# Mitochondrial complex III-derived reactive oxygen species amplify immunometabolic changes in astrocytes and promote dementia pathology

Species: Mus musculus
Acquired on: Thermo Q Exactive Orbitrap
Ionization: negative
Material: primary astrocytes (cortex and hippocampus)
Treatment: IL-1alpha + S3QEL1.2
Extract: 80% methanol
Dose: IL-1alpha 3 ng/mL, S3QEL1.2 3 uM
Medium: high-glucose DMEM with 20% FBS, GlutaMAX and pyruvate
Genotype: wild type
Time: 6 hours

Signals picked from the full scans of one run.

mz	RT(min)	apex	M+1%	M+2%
261.059	9.64	1.6e5	-	-
744.317	9.64	2.8e4	-	-
156.912	9.66	1.7e5	-	-
232.924	9.66	1.6e5	-	-
270.101	9.66	1.6e5	-	-
277.073	9.66	1.1e5	-	-
231.978	9.66	9.1e4	-	-
158.910	9.66	7.7e4	-	-
171.027	9.66	6.8e4	-	-
154.947	9.66	6.3e4	-	-
232.979	9.66	6.3e4	-	-
173.957	9.66	6.2e4	-	-
221.012	9.66	5.7e4	-	-
359.023	9.66	5.6e4	-	-
174.947	9.66	5.3e4	-	-
277.050	9.66	4.9e4	-	-
168.030	9.66	4.3e4	-	-
167.046	9.66	4.2e4	-	-
293.010	9.66	3.9e4	-	-
174.955	9.66	3.6e4	-	-
321.067	9.68	3.8e5	20	16
344.102	9.68	2.4e5	-	-
139.984	9.68	2.4e5	-	-
261.046	9.68	2.2e5	-	-
321.080	9.68	2.0e5	-	-
179.047	9.68	1.9e5	-	-
278.981	9.68	8.8e4	-	-
218.103	9.68	7.4e4	-	-
359.036	9.68	6.4e4	-	-
171.015	9.68	3.9e4	-	-
256.236	9.68	3.7e4	-	-
403.057	9.68	3.6e4	-	-
263.044	9.68	3.1e4	-	-
117.929	9.70	9.5e4	-	-
361.134	9.70	4.8e4	-	-
119.030	9.70	4.8e4	-	-
342.086	9.70	4.4e4	-	-
171.139	9.70	3.7e4	-	-
115.040	9.72	4.6e5	-	-
122.025	9.72	4.0e5	10	-
463.093	9.72	2.2e5	-	-
291.027	9.72	1.8e5	-	-
187.097	9.72	1.4e5	-	-
391.021	9.72	1.2e5	-	-
231.006	9.72	5.1e4	-	-
165.019	9.72	4.3e4	-	-
130.062	9.74	3.0e5	-	-
480.123	9.74	1.7e5	-	-
132.066	9.74	1.4e5	-	-
282.033	9.74	1.4e5	-	-
326.145	9.74	1.2e5	-	-
211.039	9.74	1.2e5	-	-
146.082	9.74	1.1e5	-	-
215.046	9.74	1.1e5	-	-
173.056	9.74	8.9e4	-	-
293.068	9.74	8.0e4	-	-
208.065	9.74	7.5e4	-	-
436.075	9.74	6.9e4	-	-
101.020	9.74	6.9e4	-	-
427.125	9.74	5.7e4	-	-
454.240	9.74	5.7e4	-	-
166.054	9.74	5.1e4	-	-
143.028	9.74	5.1e4	-	-
329.109	9.74	4.7e4	-	-
191.049	9.74	4.0e4	-	-
145.008	9.74	4.0e4	-	-
133.052	9.74	3.5e4	-	-
361.123	9.74	3.2e4	-	-
155.021	9.74	3.0e4	-	-
148.040	9.74	2.9e4	-	-
360.131	9.76	2.8e5	-	-
399.122	9.76	1.1e5	-	-
285.082	9.78	3.2e5	-	-
458.128	9.78	2.7e5	24	-
217.119	9.78	2.3e5	-	-
253.009	9.78	2.2e5	-	-
222.044	9.78	1.7e5	-	-
179.044	9.78	1.4e5	-	-
145.062	9.78	1.3e5	-	-
113.028	9.78	1.1e5	-	-
113.020	9.78	7.9e4	-	-
179.119	9.78	7.8e4	-	-
307.084	9.78	7.0e4	-	-
188.093	9.78	6.6e4	-	-
462.096	9.78	6.2e4	-	-
215.050	9.78	5.8e4	-	-
299.098	9.78	5.4e4	-	-
325.125	9.78	5.3e4	-	-
419.178	9.78	4.5e4	-	-
217.015	9.78	3.7e4	-	-
243.055	9.80	4.7e5	-	-
179.047	9.80	3.7e5	-	-
274.177	9.80	1.0e5	-	-
119.030	9.80	8.9e4	-	-
381.187	9.80	7.6e4	-	-
402.107	9.80	6.1e4	-	-
374.075	9.80	5.4e4	-	-
325.161	9.80	5.4e4	-	-
308.073	9.80	4.6e4	-	-
414.093	9.82	8.5e4	-	-
366.118	9.82	6.3e4	-	-
78.958	9.82	5.3e4	-	-
611.174	9.82	4.5e4	-	-
242.985	9.84	7.6e4	-	-
136.991	9.84	6.1e4	-	-
203.104	9.86	4.1e5	6	-
89.021	9.86	1.6e5	-	-
417.187	9.86	1.4e5	-	-
383.167	9.86	8.5e4	-	-
86.033	9.86	8.1e4	-	-
832.299	9.86	6.5e4	-	-
247.093	9.86	5.9e4	-	-
89.002	9.86	5.5e4	-	-
145.014	9.86	4.5e4	-	-
156.998	9.86	4.4e4	-	-
496.180	9.88	4.7e5	24	-
436.158	9.88	4.4e5	-	-
302.101	9.88	3.7e5	11	-
753.282	9.88	3.4e5	32	-
137.986	9.88	3.3e5	-	-
308.098	9.88	3.1e5	15	-
171.006	9.88	2.8e5	-	-
830.321	9.88	1.9e5	24	-
267.072	9.88	1.9e5	-	-
239.115	9.88	1.8e5	-	-
318.095	9.88	1.8e5	-	-
131.065	9.88	1.8e5	-	-
655.223	9.88	1.6e5	-	-
319.091	9.88	1.5e5	-	-
644.267	9.88	1.5e5	-	-
328.116	9.88	1.5e5	-	-
300.076	9.88	1.3e5	-	-
237.124	9.88	1.3e5	-	-
120.012	9.88	1.3e5	-	-
341.119	9.88	1.1e5	-	-
217.019	9.88	1.0e5	-	-
387.154	9.88	1.0e5	-	-
171.041	9.88	1.0e5	-	-
88.012	9.88	9.4e4	-	-
397.182	9.88	8.5e4	-	-
260.980	9.88	7.7e4	-	-
135.971	9.88	7.3e4	-	-
215.092	9.88	7.3e4	-	-
428.109	9.88	7.3e4	-	-
349.161	9.88	7.1e4	-	-
217.021	9.88	6.9e4	-	-
283.102	9.88	6.5e4	-	-
824.329	9.88	6.4e4	-	-
79.031	9.88	6.3e4	-	-
91.778	9.88	5.9e4	-	-
171.103	9.88	5.8e4	-	-
376.137	9.88	5.7e4	-	-
912.322	9.88	5.5e4	-	-
693.260	9.88	4.8e4	-	-
243.077	9.88	2.9e4	-	-
226.065	9.88	2.8e4	-	-
354.072	9.90	3.6e5	-	-
346.126	9.90	1.5e5	-	-
244.056	9.90	1.3e5	-	-
220.082	9.90	1.3e5	-	-
166.062	9.90	8.1e4	-	-
127.003	9.90	7.4e4	-	-
268.067	9.90	5.1e4	-	-
312.093	9.90	3.1e4	-	-
546.172	9.92	4.6e5	-	-
216.099	9.92	1.7e5	-	-
401.075	9.92	1.1e5	-	-
212.054	9.92	1.0e5	-	-
283.068	9.92	8.8e4	-	-
151.051	9.92	4.9e4	-	-
347.074	9.92	4.7e4	-	-
233.155	9.92	4.1e4	-	-
179.048	9.94	4.6e5	-	-
311.109	9.94	4.0e5	-	-
283.113	9.94	2.9e5	-	-
342.119	9.94	2.8e5	21	-
469.168	9.94	1.6e5	-	-
221.024	9.94	9.3e4	-	-
169.098	9.94	8.1e4	-	-
437.162	9.94	7.0e4	-	-
177.078	9.94	6.8e4	-	-
122.072	9.94	6.5e4	-	-
215.115	9.94	6.1e4	-	-
726.268	9.94	6.1e4	-	-
152.046	9.94	4.7e4	-	-
245.114	9.96	3.8e5	15	-
211.083	9.96	3.8e5	-	-
162.041	9.96	1.2e5	-	-
136.048	9.96	7.0e4	-	-
143.046	9.96	3.8e4	-	-
114.936	9.98	5.9e4	-	-
272.073	9.98	4.4e4	-	-
247.059	10.00	9.7e4	-	-
179.035	10.00	8.7e4	-	-
182.046	10.00	5.9e4	-	-
135.024	10.04	1.8e5	-	-
179.014	10.04	7.6e4	-	-
237.061	10.04	7.0e4	-	-
411.164	10.06	4.1e5	-	-
307.114	10.06	3.3e5	-	-
107.035	10.06	2.2e5	-	-
207.051	10.06	2.1e5	-	-
271.102	10.06	2.0e5	-	-
250.021	10.06	1.4e5	-	-
355.111	10.06	1.3e5	-	-
330.140	10.06	1.2e5	-	-
345.143	10.06	1.1e5	-	-
401.102	10.06	7.2e4	-	-
154.999	10.06	4.6e4	-	-
375.153	10.08	4.4e5	21	-
259.091	10.08	2.9e5	-	-
635.254	10.08	2.8e5	32	-
136.051	10.08	2.4e5	-	-
158.045	10.08	2.1e5	-	-
88.037	10.08	1.7e5	-	-
305.103	10.08	1.4e5	-	-
290.088	10.08	1.2e5	-	-
94.030	10.08	1.1e5	-	-
244.056	10.08	1.1e5	-	-
366.151	10.08	9.6e4	-	-
121.031	10.08	8.9e4	-	-
503.142	10.08	7.9e4	-	-
173.082	10.08	7.6e4	-	-
176.009	10.08	7.4e4	-	-
101.061	10.08	4.8e4	-	-
73.029	10.10	4.3e5	-	-
179.049	10.10	3.9e5	-	-
123.009	10.10	3.5e5	-	-
127.003	10.10	1.2e5	-	-
179.118	10.10	1.0e5	-	-
112.052	10.10	8.9e4	-	-
93.045	10.10	8.7e4	-	-
157.050	10.10	8.2e4	-	-
259.004	10.10	5.5e4	-	-
108.057	10.10	5.0e4	-	-
299.063	10.10	3.9e4	-	-
295.102	10.11	4.5e5	-	-
222.070	10.11	4.5e5	-	-
555.202	10.11	4.0e5	-	-
179.062	10.11	3.9e5	-	-
228.064	10.11	3.1e5	-	-
170.043	10.11	2.5e5	-	-
147.030	10.11	2.3e5	-	-
202.083	10.11	2.0e5	-	-
74.530	10.11	1.9e5	-	-
282.057	10.11	1.8e5	-	-
407.166	10.11	1.5e5	-	-
519.190	10.11	1.4e5	-	-
486.163	10.11	1.4e5	-	-
184.061	10.11	1.3e5	-	-
189.077	10.11	1.2e5	-	-
342.140	10.11	1.2e5	-	-
216.027	10.11	1.1e5	-	-
138.031	10.11	1.1e5	-	-
161.036	10.11	8.0e4	-	-
275.065	10.11	5.1e4	-	-
329.040	10.11	5.1e4	-	-
142.014	10.11	4.4e4	-	-
333.059	10.11	4.4e4	-	-
255.072	10.11	4.3e4	-	-
216.087	10.11	4.3e4	-	-
242.103	10.11	4.2e4	-	-
88.062	10.11	4.0e4	-	-
558.214	10.13	3.5e5	15	-
269.088	10.13	2.8e5	-	-
466.167	10.13	2.3e5	-	-
216.099	10.13	2.2e5	-	-
88.043	10.13	2.0e5	-	-
230.052	10.13	1.9e5	-	-
276.039	10.13	1.7e5	-	-
87.045	10.13	1.7e5	-	-
549.173	10.13	1.6e5	-	-
365.051	10.13	1.5e5	-	-
237.124	10.13	1.4e5	-	-
252.039	10.13	1.4e5	-	-
498.109	10.13	1.4e5	-	-
757.309	10.13	1.2e5	-	-
232.064	10.13	1.2e5	-	-
104.035	10.13	1.1e5	-	-
94.540	10.13	1.0e5	-	-
188.093	10.13	1.0e5	-	-
134.988	10.13	8.5e4	-	-
414.128	10.13	7.2e4	-	-
142.025	10.13	3.9e4	-	-
140.994	10.13	3.2e4	-	-
118.057	10.15	2.9e5	-	-
139.003	10.15	2.4e5	-	-
89.021	10.15	2.0e5	-	-
298.137	10.15	1.5e5	-	-
115.004	10.15	1.2e5	-	-
360.122	10.15	1.0e5	-	-
476.127	10.15	1.0e5	-	-
191.067	10.15	5.1e4	-	-
118.062	10.15	4.6e4	-	-
108.045	10.15	3.5e4	-	-
177.040	10.17	4.6e5	-	-
127.015	10.17	4.2e5	-	-
83.014	10.17	4.1e5	-	-
203.056	10.17	3.3e5	-	-
114.020	10.17	3.2e5	-	-
111.009	10.17	2.4e5	-	-
97.029	10.17	2.3e5	-	-
260.062	10.17	2.3e5	-	-
319.099	10.17	2.1e5	-	-
99.045	10.17	2.0e5	-	-
176.044	10.17	1.9e5	-	-
205.052	10.17	1.8e5	-	-
154.015	10.17	1.7e5	-	-
779.290	10.17	1.4e5	-	-
127.003	10.17	1.3e5	-	-
566.200	10.17	1.3e5	-	-
258.109	10.17	1.3e5	-	-
157.014	10.17	1.2e5	-	-
191.056	10.17	1.2e5	-	-
153.017	10.17	1.2e5	-	-
113.028	10.17	1.2e5	-	-
103.029	10.17	1.1e5	-	-
156.063	10.17	9.6e4	-	-
115.015	10.17	9.2e4	-	-
171.020	10.17	9.1e4	-	-
403.555	10.17	8.4e4	-	-
556.205	10.17	4.9e4	-	-
253.093	10.17	3.5e4	-	-
111.020	10.19	4.3e5	-	-
152.996	10.19	4.0e5	-	-
99.009	10.19	2.8e5	-	-
132.038	10.19	2.7e5	-	-
91.029	10.19	2.4e5	-	-
241.081	10.19	2.3e5	-	-
159.030	10.19	2.2e5	-	-
324.093	10.19	2.1e5	-	-
81.034	10.19	1.6e5	-	-
200.041	10.19	1.3e5	-	-
185.082	10.19	1.0e5	-	-
202.072	10.19	9.5e4	-	-
437.113	10.19	3.8e4	-	-
95.976	10.21	4.3e5	-	-
126.056	10.21	7.4e4	-	-
114.031	10.21	4.3e4	-	-
141.019	10.23	3.8e5	-	-
170.997	10.23	3.4e5	-	-
347.084	10.23	2.7e5	-	-
344.072	10.23	2.5e5	-	-
374.112	10.23	2.5e5	-	-
140.035	10.23	2.0e5	-	-
187.109	10.23	2.0e5	-	-
420.118	10.23	2.0e5	-	-
223.020	10.23	1.8e5	-	-
163.025	10.23	1.6e5	-	-
147.020	10.23	1.3e5	-	-
258.982	10.23	1.3e5	-	-
201.038	10.23	1.0e5	-	-
178.992	10.23	1.0e5	-	-
342.065	10.23	9.6e4	-	-
329.109	10.23	9.5e4	-	-
318.067	10.23	8.9e4	-	-
114.934	10.23	8.3e4	-	-
237.068	10.23	8.0e4	-	-
370.112	10.23	4.7e4	-	-
134.047	10.25	4.4e5	-	-
161.056	10.25	4.3e5	-	-
239.014	10.25	3.9e5	-	-
166.013	10.25	2.8e5	-	-
211.001	10.25	2.4e5	-	-
182.032	10.25	2.1e5	-	-
509.152	10.25	1.9e5	-	-
159.066	10.25	1.8e5	-	-
322.090	10.25	1.7e5	-	-
274.021	10.25	1.7e5	-	-
103.004	10.25	1.5e5	-	-
236.052	10.25	1.1e5	-	-
555.154	10.25	1.1e5	-	-
311.098	10.25	9.9e4	-	-
359.035	10.25	8.6e4	-	-
463.092	10.25	7.5e4	-	-
100.040	10.25	6.4e4	-	-
237.062	10.25	6.3e4	-	-
270.003	10.25	6.2e4	-	-
391.020	10.25	6.0e4	-	-
445.082	10.25	5.2e4	-	-
166.051	10.25	3.9e4	-	-
227.971	10.27	2.5e5	-	-
325.125	10.27	1.4e5	-	-
156.001	10.27	8.2e4	-	-
94.981	10.27	8.2e4	-	-
152.035	10.27	7.1e4	-	-
337.054	10.27	6.5e4	-	-
123.902	10.27	4.8e4	-	-
156.998	10.27	4.6e4	-	-
212.021	10.29	3.3e5	-	-
116.972	10.29	2.6e5	-	-
353.089	10.29	2.5e5	-	-
304.070	10.29	2.0e5	-	-
86.025	10.29	1.2e5	-	-
140.072	10.29	1.1e5	-	-
136.991	10.29	7.6e4	-	-
139.017	10.29	7.0e4	-	-
292.072	10.31	2.3e5	-	-
202.997	10.31	2.1e5	-	-
165.019	10.31	2.0e5	-	-
